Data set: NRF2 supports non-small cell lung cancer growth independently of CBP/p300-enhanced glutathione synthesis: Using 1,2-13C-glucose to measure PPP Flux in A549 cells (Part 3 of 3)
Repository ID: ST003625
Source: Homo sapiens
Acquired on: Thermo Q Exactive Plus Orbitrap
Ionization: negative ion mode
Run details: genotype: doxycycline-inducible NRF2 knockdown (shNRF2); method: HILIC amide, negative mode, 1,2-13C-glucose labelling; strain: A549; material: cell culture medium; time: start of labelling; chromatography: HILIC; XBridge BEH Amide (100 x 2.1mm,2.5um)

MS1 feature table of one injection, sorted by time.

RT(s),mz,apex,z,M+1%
205,60.016,1.2e7,1,1
207,60.016,1.2e7,1,0
207,146.965,4.0e6,-,-
207,119.016,1.4e6,-,-
208,61.017,5.1e6,-,-
209,60.016,1.2e7,-,-
209,117.927,1.8e6,-,-
210,119.034,2.6e6,-,-
211,60.016,1.1e7,-,-
212,61.017,5.0e6,-,-
213,60.016,1.3e7,1,2
213,119.034,3.0e6,1,6
214,217.039,6.3e6,1,5
214,181.062,6.2e6,1,5
214,244.058,5.1e6,1,5
214,89.023,2.2e6,1,6
214,115.030,1.7e6,-,-
214,61.987,1.5e7,-,-
214,61.017,5.1e6,-,-
214,60.016,1.2e7,1,2
215,65.013,3.7e6,-,-
215,117.927,1.8e6,-,-
218,119.016,1.4e6,-,-
218,61.017,5.1e6,-,-
219,60.016,1.2e7,1,1
220,119.016,1.5e6,-,-
221,146.965,4.6e6,-,-
221,127.000,1.9e6,1,5
221,60.016,1.2e7,-,-
221,61.987,1.0e7,-,-
223,116.927,1.6e7,-,-
223,60.016,1.2e7,1,1
223,117.927,2.0e6,-,-
223,165.018,1.8e6,1,10
224,61.987,1.0e7,-,-
226,60.016,1.3e7,-,-
226,127.000,1.5e6,-,-
227,65.013,3.7e6,-,-
228,119.016,1.6e6,-,-
228,61.987,1.1e7,-,-
229,60.016,1.2e7,1,1
229,127.000,1.4e6,-,-
230,60.016,1.2e7,1,1
230,61.017,5.4e6,-,-
231,61.017,5.2e6,-,-
232,117.018,2.0e7,1,4
232,343.046,6.3e6,1,19
232,61.987,1.1e7,-,-
232,216.099,2.5e7,1,9
234,60.016,1.2e7,-,-
234,61.987,1.0e7,-,-
234,61.017,4.8e6,-,-
234,65.013,3.0e6,-,-
236,447.084,2.3e6,1,23
236,117.927,1.9e6,-,-
236,223.038,1.6e6,2,27
236,60.016,1.2e7,-,-
236,61.987,1.0e7,-,-
237,61.017,5.1e6,-,-
237,61.017,5.0e6,-,-
237,419.089,1.6e6,1,26
239,61.987,9.7e6,-,-
240,61.987,9.7e6,-,-
241,61.017,4.9e6,-,-
242,60.016,1.1e7,1,1
242,117.927,1.9e6,-,-
243,61.987,1.0e7,-,-
244,119.016,1.7e6,-,-
245,61.987,1.2e7,-,-
245,156.990,6.3e6,1,4
245,61.017,4.9e6,-,-
246,61.987,9.1e6,-,-
249,172.957,5.7e6,-,-
250,61.017,5.2e6,-,-
250,60.016,1.3e7,-,-
251,61.017,5.2e6,-,-
251,60.016,1.1e7,-,-
251,65.013,2.9e6,-,-
251,356.049,1.7e6,2,46
252,61.987,9.7e6,-,-
253,61.017,5.0e6,-,-
254,328.046,2.5e7,1,17
254,119.016,1.9e6,-,-
255,61.987,1.4e7,-,-
255,194.905,9.8e6,-,-
255,195.905,1.5e6,1,8
255,116.927,2.0e7,-,-
255,117.927,2.3e6,-,-
255,272.883,2.1e6,-,-
255,189.040,2.0e6,1,8
255,119.016,1.6e6,-,-
255,372.062,1.5e6,2,43
256,96.959,8.3e6,-,-
256,61.987,1.2e7,-,-
256,60.016,1.3e7,-,-
256,61.017,5.1e6,-,-
257,142.019,3.5e6,-,-
257,119.016,1.8e6,-,-
257,146.965,7.3e6,-,-
258,60.016,1.3e7,-,-
258,299.006,1.6e6,1,10
259,60.016,1.3e7,-,-
259,141.016,2.2e8,1,4
259,223.020,1.9e7,1,6
259,127.000,1.0e7,1,4
259,119.016,3.6e6,1,3
259,469.029,1.7e6,1,18
259,305.023,1.2e7,1,9
259,387.026,4.8e6,1,11
259,124.000,3.8e6,-,-
260,143.020,1.8e6,1,4
260,61.987,6.1e6,-,-
260,124.000,4.1e6,-,-
260,99.005,1.6e6,-,-
260,60.016,1.4e7,-,-
260,146.965,5.0e6,-,-
261,61.017,5.1e6,-,-
261,60.016,1.4e7,1,1
262,61.987,8.2e6,-,-
262,61.017,5.8e6,-,-
263,65.013,2.1e6,-,-
263,60.016,1.4e7,-,-
263,117.928,1.8e6,-,-
264,60.016,1.4e7,-,-
264,61.987,9.2e6,-,-
264,61.987,1.4e7,-,-
264,61.017,5.5e6,-,-
265,120.020,1.0e7,-,-
265,328.046,2.8e6,-,-
265,117.927,2.0e6,-,-
265,236.953,1.7e6,-,-
265,120.522,1.7e6,-,-
265,329.030,2.9e7,1,19
265,196.052,3.0e6,1,16
267,60.016,1.4e7,-,-
267,164.011,3.0e7,2,18
267,120.020,1.5e7,1,1
267,142.016,1.4e7,-,-
267,120.522,2.4e6,-,-
267,142.517,2.1e6,-,-
267,146.965,2.0e6,-,-
267,61.987,1.5e7,-,-
268,120.021,1.3e7,1,1
268,117.928,2.4e6,-,-
268,60.016,1.4e7,-,-
268,65.013,2.0e6,-,-
270,96.968,1.6e6,-,-
271,61.987,1.4e7,-,-
271,364.562,7.2e6,2,44
271,61.987,1.2e7,-,-
273,60.016,1.4e7,-,-
273,61.017,5.6e6,-,-
273,65.013,1.9e6,-,-
274,61.987,8.7e6,-,-
274,61.987,1.5e7,-,-
275,61.017,5.2e6,-,-
276,61.987,1.6e7,-,-
277,65.013,2.8e6,-,-
277,117.927,2.5e6,-,-
278,116.927,2.7e7,-,-
278,61.987,1.7e7,-,-
278,117.927,3.0e6,-,-
278,96.968,2.7e6,-,-
278,195.905,2.4e6,1,8
278,119.016,2.4e6,-,-
278,250.361,1.8e6,3,42
278,243.033,8.6e6,3,43
278,376.045,2.4e6,1,13
279,61.987,1.2e7,-,-
280,365.054,2.2e7,2,40
280,376.734,1.9e6,3,58
280,194.905,1.6e7,-,-
280,272.883,3.2e6,-,-
280,120.021,1.8e6,-,-
280,61.987,1.7e7,-,-
281,61.017,5.2e6,-,-
282,119.016,2.2e6,-,-
282,61.987,1.5e7,-,-
283,117.927,2.4e6,-,-
284,60.016,1.4e7,-,-
284,61.017,5.7e6,-,-
284,119.016,2.3e6,-,-
285,61.987,1.5e7,-,-
285,60.016,1.3e7,-,-
287,384.389,1.5e6,-,-
287,60.016,1.4e7,1,1
287,119.016,2.3e6,-,-
287,61.987,1.7e7,-,-
288,117.927,2.7e6,-,-
288,65.013,1.7e6,-,-
288,282.545,1.5e6,2,29
289,141.016,9.7e6,-,-
289,119.016,2.3e6,-,-
289,377.062,6.9e6,3,67
289,117.927,2.9e6,-,-
291,65.013,1.9e6,-,-
291,106.040,1.8e6,-,-
292,117.927,2.1e6,-,-
292,60.016,1.2e7,1,2
293,61.987,1.7e7,-,-
293,60.016,1.4e7,-,-
294,117.927,2.2e6,-,-
294,60.016,1.3e7,-,-
294,65.013,1.8e6,-,-
296,60.016,1.3e7,-,-
296,61.017,5.5e6,-,-
297,61.987,1.8e7,-,-
298,60.016,1.3e7,-,-
298,117.927,2.4e6,-,-
298,119.016,2.3e6,-,-
299,61.017,5.6e6,-,-
300,65.013,2.0e6,-,-
300,60.016,1.2e7,-,-
301,119.016,2.2e6,-,-
303,117.928,2.3e6,-,-
303,61.987,1.7e7,-,-
304,61.987,1.6e7,-,-
306,65.013,1.8e6,-,-
307,116.927,2.3e7,1,0
307,61.987,1.8e7,-,-
307,117.927,2.6e6,-,-
307,119.016,2.6e6,-,-
307,96.968,1.8e6,-,-
307,135.944,1.8e6,-,-
307,208.934,1.5e6,-,-
307,61.017,5.7e6,-,-
307,61.987,1.7e7,-,-
308,60.016,1.3e7,-,-
309,61.987,1.6e7,-,-
312,60.016,1.3e7,1,1
312,61.017,5.5e6,-,-
312,119.016,2.1e6,-,-
312,65.013,1.9e6,-,-
313,60.016,1.3e7,1,1
314,61.987,1.6e7,-,-
314,60.016,1.3e7,-,-
314,119.016,2.3e6,1,9
315,61.987,1.5e7,-,-
317,60.016,1.3e7,-,-
317,117.927,2.1e6,-,-
317,65.013,1.7e6,-,-
317,61.987,1.5e7,-,-
318,60.016,1.3e7,-,-
318,61.987,1.4e7,-,-
318,96.968,1.5e6,-,-
318,61.987,1.6e7,-,-
320,61.017,5.4e6,-,-
320,61.987,1.8e7,-,-
322,60.016,1.3e7,-,-
322,96.968,1.6e6,-,-
323,106.040,1.6e6,1,5
324,60.016,1.3e7,-,-
324,61.987,1.5e7,-,-
325,119.016,2.2e6,-,-
325,116.927,1.9e7,-,-
325,117.927,2.2e6,-,-
325,135.944,1.9e6,-,-
326,61.017,5.2e6,-,-
326,119.016,2.3e6,1,9
326,65.013,1.4e6,-,-
327,61.987,1.6e7,-,-
327,61.987,1.7e7,-,-
328,60.016,1.2e7,-,-
328,65.013,1.5e6,-,-
328,106.040,1.4e6,1,4
328,83.024,1.4e6,-,-
329,60.016,1.3e7,-,-
329,119.016,2.6e6,1,6
329,135.944,1.9e6,-,-
329,235.953,1.8e6,-,-
329,61.987,2.1e7,-,-
329,61.017,5.6e6,-,-
330,119.016,2.6e6,1,6
331,60.016,1.3e7,1,1
331,117.927,2.0e6,-,-
332,60.016,1.1e7,-,-
332,61.017,5.4e6,-,-
332,60.016,1.3e7,-,-
333,119.016,2.5e6,1,8
333,61.017,5.2e6,-,-
334,119.016,2.1e6,1,10
334,106.040,1.9e6,-,-
334,61.987,1.8e7,-,-
335,61.987,1.5e7,-,-
335,117.927,1.6e6,-,-
336,119.016,2.3e6,-,-
336,117.927,1.7e6,-,-
337,60.016,1.3e7,-,-
337,119.016,2.3e6,-,-
337,135.944,1.7e6,-,-
338,61.987,1.7e7,-,-
338,61.017,5.4e6,-,-
339,61.987,1.8e7,-,-
340,96.968,1.5e6,-,-
341,119.016,2.4e6,-,-
341,117.928,1.5e6,-,-
342,60.016,1.4e7,1,1
343,60.016,1.2e7,-,-
344,61.987,2.0e7,-,-
344,61.017,5.3e6,-,-
345,83.024,1.4e6,-,-
347,60.016,1.3e7,-,-
347,119.016,2.3e6,-,-
348,61.987,1.6e7,-,-
348,61.017,5.1e6,-,-
349,106.040,1.6e6,1,5
349,83.024,1.4e6,-,-
350,61.017,5.0e6,-,-
350,61.987,1.6e7,-,-
350,60.016,1.3e7,1,1
351,60.016,1.1e7,1,1
351,119.016,2.2e6,-,-
351,61.987,1.7e7,-,-
351,60.016,1.3e7,-,-
352,60.016,1.2e7,-,-
353,61.987,1.1e7,-,-
353,83.024,2.4e6,1,4
353,106.040,1.6e6,-,-
354,61.017,5.1e6,-,-
354,61.987,1.2e7,-,-
354,60.016,1.2e7,1,1
355,83.024,1.5e6,-,-
356,61.987,7.4e6,-,-
358,61.017,5.2e6,-,-
358,195.050,1.7e6,-,-
358,61.987,1.2e7,-,-
359,106.040,1.7e6,-,-
359,83.024,1.5e6,-,-
360,60.016,1.2e7,1,1
362,60.016,1.3e7,-,-
362,61.987,1.3e7,-,-
363,61.987,1.6e7,-,-
363,60.016,1.3e7,-,-
363,61.017,5.2e6,-,-
364,61.017,4.7e6,-,-
365,135.944,1.7e6,-,-
366,61.987,1.6e7,-,-
367,60.016,1.3e7,1,0
368,60.016,1.0e7,1,0
368,83.024,2.2e6,1,3
369,135.944,1.9e6,-,-
369,61.017,5.0e6,-,-
369,61.987,1.6e7,-,-
370,60.016,1.1e7,-,-
370,117.927,1.5e6,-,-
370,60.016,1.2e7,-,-
372,61.017,4.8e6,-,-
373,135.944,2.2e6,-,-
373,117.927,1.9e6,-,-
373,61.987,1.8e7,-,-
373,119.016,2.6e6,-,-
373,60.016,1.2e7,-,-
373,61.987,1.7e7,-,-
374,61.017,4.8e6,-,-
375,117.927,1.6e6,-,-
376,119.016,2.4e6,-,-
376,83.024,2.0e6,-,-
377,61.987,1.8e7,-,-
377,61.017,5.1e6,-,-
378,117.927,1.8e6,-,-
378,119.016,2.5e6,-,-
378,135.944,2.3e6,-,-
379,61.017,4.9e6,-,-
379,117.927,1.7e6,-,-
380,60.016,1.2e7,-,-
381,135.944,2.1e6,-,-
382,117.927,1.7e6,-,-
382,61.017,4.6e6,-,-
384,60.016,1.1e7,-,-
385,61.017,5.0e6,-,-
385,135.944,2.3e6,-,-
385,61.987,2.0e7,-,-
386,119.016,2.6e6,-,-
386,117.927,2.0e6,-,-
387,60.016,1.3e7,-,-
388,60.016,1.2e7,-,-
389,61.987,2.0e7,-,-
389,135.944,2.4e6,-,-
390,60.016,1.2e7,-,-
391,60.016,1.2e7,-,-
391,61.987,2.0e7,-,-
391,61.017,5.1e6,-,-
391,119.034,2.5e6,-,-
392,60.016,1.3e7,-,-
393,119.016,3.0e6,-,-
393,83.024,1.5e6,-,-
394,61.987,2.0e7,-,-
394,61.017,5.3e6,-,-
395,61.987,2.0e7,-,-
395,135.944,2.4e6,-,-
396,61.987,1.9e7,-,-
396,61.017,5.3e6,-,-
396,135.944,2.5e6,-,-
396,117.927,2.1e6,-,-
396,61.987,2.0e7,-,-
396,60.016,1.2e7,-,-
398,61.017,5.0e6,-,-
398,135.944,2.4e6,-,-
398,94.979,1.5e6,-,-
398,60.016,1.2e7,-,-
